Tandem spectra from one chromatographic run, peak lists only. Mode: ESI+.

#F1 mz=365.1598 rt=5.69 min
mz,intensity
241.122,32
255.138,30
259.133,31
273.148,29
287.127,38
301.143,63
319.153,47
329.138,35
347.150,67
365.159,100

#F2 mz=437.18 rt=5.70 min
mz,intensity
257.117,65
285.148,61
299.127,72
313.143,69
341.138,74
355.154,70
359.150,71
373.166,73
401.158,72
419.177,100

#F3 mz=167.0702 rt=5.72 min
mz,intensity
79.054,100
84.960,22
97.065,3
102.970,4
107.049,6
107.086,5
125.060,4
135.044,3
139.075,22
167.070,5

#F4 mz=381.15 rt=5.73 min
mz,intensity
257.117,26
275.127,24
285.111,23
299.127,29
303.123,29
317.138,40
335.149,26
345.134,23
363.145,43
381.152,100

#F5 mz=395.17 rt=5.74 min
mz,intensity
229.122,46
257.116,54
271.133,67
285.148,58
299.127,62
313.142,80
331.154,100
359.149,85
377.159,99
395.171,97

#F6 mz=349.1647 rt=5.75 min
mz,intensity
229.122,29
243.138,38
257.153,33
271.133,30
285.149,51
303.159,45
313.143,43
331.117,27
331.155,65
349.167,100

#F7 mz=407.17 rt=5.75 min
mz,intensity
117.055,35
241.123,34
283.132,37
325.143,31
329.138,30
343.155,49
361.166,30
371.148,35
389.161,64
407.171,100

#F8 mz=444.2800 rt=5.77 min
mz,intensity
81.070,47
87.044,20
89.060,100
99.080,51
117.055,20
133.086,82
143.107,61
171.102,33
177.112,22
427.253,28

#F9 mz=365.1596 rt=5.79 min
mz,intensity
241.121,31
269.118,32
273.149,32
283.133,30
287.128,31
301.143,47
319.155,40
329.138,37
347.149,55
365.160,100

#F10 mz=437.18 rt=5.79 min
mz,intensity
253.121,61
281.117,53
295.132,68
299.127,57
313.143,63
341.139,66
355.155,67
359.149,65
373.167,100
419.176,70

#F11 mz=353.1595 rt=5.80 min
mz,intensity
215.107,44
229.122,59
243.138,50
271.133,47
275.127,47
289.143,69
307.153,47
317.139,67
335.149,91
353.159,100

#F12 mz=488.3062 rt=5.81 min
mz,intensity
81.070,7
87.044,9
89.060,57
99.080,32
117.055,100
133.086,45
143.107,11
161.081,7
177.112,13
471.280,20

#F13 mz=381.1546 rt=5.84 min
mz,intensity
215.107,42
229.123,42
271.133,47
275.127,39
285.116,38
303.122,47
317.138,73
335.149,42
363.144,70
381.154,100

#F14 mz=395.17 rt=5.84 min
mz,intensity
257.117,37
271.133,48
285.148,35
313.143,56
317.139,46
331.154,75
349.166,36
359.149,53
377.161,67
395.172,100

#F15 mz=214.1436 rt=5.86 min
mz,intensity
83.086,11
87.044,3
100.039,57
100.112,9
115.039,33
182.118,100
214.143,12

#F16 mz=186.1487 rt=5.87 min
mz,intensity
91.054,20
93.070,21
95.085,73
109.101,71
119.086,47
134.097,16
136.112,10
137.096,86
154.123,31
186.149,100

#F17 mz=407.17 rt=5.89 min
mz,intensity
89.060,23
192.032,27
283.133,19
297.148,19
329.140,17
343.154,28
361.166,20
371.147,22
389.159,29
407.169,100

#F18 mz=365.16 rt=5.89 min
mz,intensity
213.128,34
241.123,39
273.149,39
283.133,35
287.128,38
301.143,64
319.155,54
329.138,46
347.149,62
365.160,100

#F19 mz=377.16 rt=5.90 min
mz,intensity
89.060,29
211.112,21
253.121,21
271.132,20
285.148,28
313.143,33
331.154,34
341.139,23
359.150,37
377.159,100

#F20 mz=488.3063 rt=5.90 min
mz,intensity
81.070,32
87.044,19
89.060,100
99.080,42
117.055,90
133.086,67
143.107,38
177.112,21
187.133,21
471.280,15

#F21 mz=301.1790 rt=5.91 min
mz,intensity
95.049,8
157.101,8
159.117,7
185.096,11
199.112,7
213.128,6
241.159,30
245.117,26
283.169,13
301.183,100

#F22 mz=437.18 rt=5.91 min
mz,intensity
229.123,53
267.138,65
295.132,62
299.127,56
313.143,91
341.139,53
355.155,62
373.165,91
401.161,84
419.169,100

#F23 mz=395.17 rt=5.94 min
mz,intensity
215.106,40
271.133,48
285.147,41
299.126,37
313.142,51
331.154,71
349.166,47
359.150,45
377.160,76
395.170,100

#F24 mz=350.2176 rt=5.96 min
mz,intensity
84.045,15
96.044,19
126.055,34
144.066,100
254.175,8
266.175,40
314.196,15
332.153,7
332.209,12
333.170,9

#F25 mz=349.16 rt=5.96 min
mz,intensity
157.101,51
229.122,50
243.137,58
257.154,52
271.133,56
285.148,81
303.159,85
313.143,72
317.091,51
331.154,100

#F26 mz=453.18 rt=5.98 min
mz,intensity
173.096,30
311.127,36
329.139,30
343.154,27
357.133,28
371.149,33
389.159,35
435.161,36
447.348,37
453.174,100

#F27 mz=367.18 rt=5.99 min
mz,intensity
215.107,63
229.122,63
243.138,60
257.153,55
271.133,63
289.143,62
303.158,96
331.153,82
349.165,100
367.175,98

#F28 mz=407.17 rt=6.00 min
mz,intensity
81.070,9
87.044,14
89.060,100
99.080,10
133.086,54
177.112,11
343.154,9
361.164,7
389.160,12
407.170,24

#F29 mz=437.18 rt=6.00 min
mz,intensity
81.070,6
87.044,12
89.060,100
99.080,14
133.086,65
177.112,17
283.174,7
373.166,7
401.158,5
419.170,7

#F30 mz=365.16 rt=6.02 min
mz,intensity
241.122,42
255.138,34
273.148,30
287.127,37
301.143,67
305.138,32
319.153,43
329.137,42
347.149,60
365.158,100

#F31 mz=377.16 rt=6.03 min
mz,intensity
99.044,24
225.128,16
253.122,18
271.133,22
285.148,18
313.143,28
331.154,26
341.138,16
359.149,42
377.159,100

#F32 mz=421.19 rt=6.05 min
mz,intensity
89.060,77
255.138,59
283.132,59
297.149,72
311.164,61
339.159,68
357.173,100
385.162,87
403.137,64
403.182,98

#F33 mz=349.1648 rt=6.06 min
mz,intensity
173.096,20
229.122,19
243.137,24
257.154,29
271.133,21
285.148,45
303.159,38
313.143,24
331.154,47
349.164,100

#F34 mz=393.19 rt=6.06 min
mz,intensity
255.138,67
259.145,90
287.127,60
301.143,65
315.122,67
329.139,74
347.149,68
357.171,63
375.141,100
375.185,79

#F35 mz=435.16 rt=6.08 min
mz,intensity
311.127,13
339.159,13
343.156,13
371.148,13
371.190,15
389.160,13
399.182,12
417.144,16
417.201,18
435.161,100

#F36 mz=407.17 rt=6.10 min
mz,intensity
89.060,58
99.044,100
133.086,41
283.133,22
311.127,18
343.154,26
361.165,18
371.146,19
389.159,29
407.170,66

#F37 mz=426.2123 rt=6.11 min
mz,intensity
99.044,42
345.132,37
345.169,48
363.141,47
363.183,37
373.164,54
391.136,44
391.179,100
409.147,38
409.195,49

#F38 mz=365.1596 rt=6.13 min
mz,intensity
241.122,37
255.138,44
273.148,40
283.132,35
287.128,46
301.143,67
319.154,54
329.138,48
347.149,75
365.161,100

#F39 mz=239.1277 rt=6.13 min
mz,intensity
85.028,92
95.086,42
97.065,36
107.086,48
125.096,100
137.096,85
161.096,43
179.107,65
221.117,61
239.127,49

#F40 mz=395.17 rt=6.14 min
mz,intensity
257.118,15
271.133,18
285.149,15
299.128,13
313.144,17
317.139,20
331.155,27
359.150,22
377.157,23
395.170,100

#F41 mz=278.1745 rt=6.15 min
mz,intensity
79.054,9
81.070,50
107.086,7
109.065,29
152.107,10
153.091,6
170.118,17
246.113,8
260.165,15
278.175,100

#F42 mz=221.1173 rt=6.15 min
mz,intensity
85.028,20
95.085,24
121.065,24
137.096,100
161.096,23
163.075,41
175.112,18
179.107,15
203.106,17
221.117,44

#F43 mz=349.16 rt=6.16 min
mz,intensity
157.101,27
243.138,29
257.154,32
271.132,28
285.148,45
289.143,27
303.159,34
313.142,32
331.154,52
349.164,100

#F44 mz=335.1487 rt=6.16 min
mz,intensity
171.117,21
187.112,21
229.122,29
243.138,29
271.132,37
275.128,26
289.143,48
317.138,49
317.175,25
335.148,100

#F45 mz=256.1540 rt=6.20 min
mz,intensity
85.028,23
95.085,13
125.096,42
137.096,38
139.075,13
163.075,16
179.107,26
197.117,20
221.117,47
239.128,100

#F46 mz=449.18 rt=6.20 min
mz,intensity
157.102,16
325.143,20
339.160,15
343.155,19
385.164,18
403.177,16
413.160,17
431.168,23
447.348,26
449.184,100

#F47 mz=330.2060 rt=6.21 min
mz,intensity
84.081,9
102.091,22
107.049,2
135.080,20
178.123,1
267.138,8
272.200,3
277.143,1
295.153,1
330.207,100

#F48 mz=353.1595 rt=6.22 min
mz,intensity
187.112,47
229.122,57
247.133,47
257.117,48
275.128,62
289.143,91
307.154,53
317.138,71
335.149,82
353.159,100

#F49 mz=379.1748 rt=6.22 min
mz,intensity
241.123,47
255.137,62
297.148,49
301.143,50
315.158,87
333.169,64
343.154,62
361.122,44
361.167,92
379.176,100

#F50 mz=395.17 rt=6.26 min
mz,intensity
95.049,59
165.091,73
271.133,44
297.185,46
299.128,46
317.139,51
331.154,45
359.148,52
377.159,73
395.172,100

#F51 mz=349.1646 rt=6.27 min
mz,intensity
157.101,29
187.111,26
243.138,34
257.154,35
271.133,27
285.148,55
303.158,49
313.143,28
331.154,60
349.165,100

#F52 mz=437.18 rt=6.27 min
mz,intensity
109.065,30
173.096,29
267.137,29
313.143,31
327.160,29
341.139,39
373.164,43
401.160,31
419.167,44
437.185,100

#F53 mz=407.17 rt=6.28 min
mz,intensity
283.133,18
297.148,20
301.144,19
329.138,24
343.154,29
361.165,25
371.148,24
375.151,26
389.157,37
407.169,100

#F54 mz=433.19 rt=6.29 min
mz,intensity
109.065,17
135.081,17
157.102,20
171.118,18
369.173,28
387.181,19
397.165,17
401.164,18
415.176,25
433.196,100

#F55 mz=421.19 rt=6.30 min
mz,intensity
99.044,35
119.086,35
241.122,35
297.148,55
325.146,37
343.155,49
357.169,56
385.166,49
403.177,71
421.196,100

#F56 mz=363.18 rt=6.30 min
mz,intensity
229.123,35
271.168,39
285.148,36
299.164,67
317.138,35
317.174,36
327.159,47
345.133,40
345.170,82
363.181,100

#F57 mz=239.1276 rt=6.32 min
mz,intensity
85.028,88
95.086,45
97.065,36
107.086,43
125.096,100
137.096,88
161.096,39
179.107,65
221.117,60
239.128,52

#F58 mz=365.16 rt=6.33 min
mz,intensity
171.117,26
213.128,23
241.122,27
287.128,25
301.143,42
305.138,23
319.154,40
347.149,43
347.186,24
365.157,100

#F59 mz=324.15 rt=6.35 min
mz,intensity
97.011,10
179.053,18
197.063,11
215.074,13
225.058,11
243.068,39
257.084,13
275.094,26
279.089,22
293.105,100

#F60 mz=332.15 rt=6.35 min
mz,intensity
133.065,4
145.065,7
150.091,13
161.060,28
173.060,19
201.055,8
219.066,7
296.129,6
314.138,100
332.150,29

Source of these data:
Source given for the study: environmental samples
Acquired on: Q Exactive
Preparation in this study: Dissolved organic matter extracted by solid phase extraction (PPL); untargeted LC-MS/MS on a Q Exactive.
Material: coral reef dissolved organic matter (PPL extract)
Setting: coral reef incubation experiment
Extract: solid phase extraction PPL
Title: Coral reef DOM - REACTOME Hawaii 2017
Keywords: Coral, Incubation, Marine DOM
Repository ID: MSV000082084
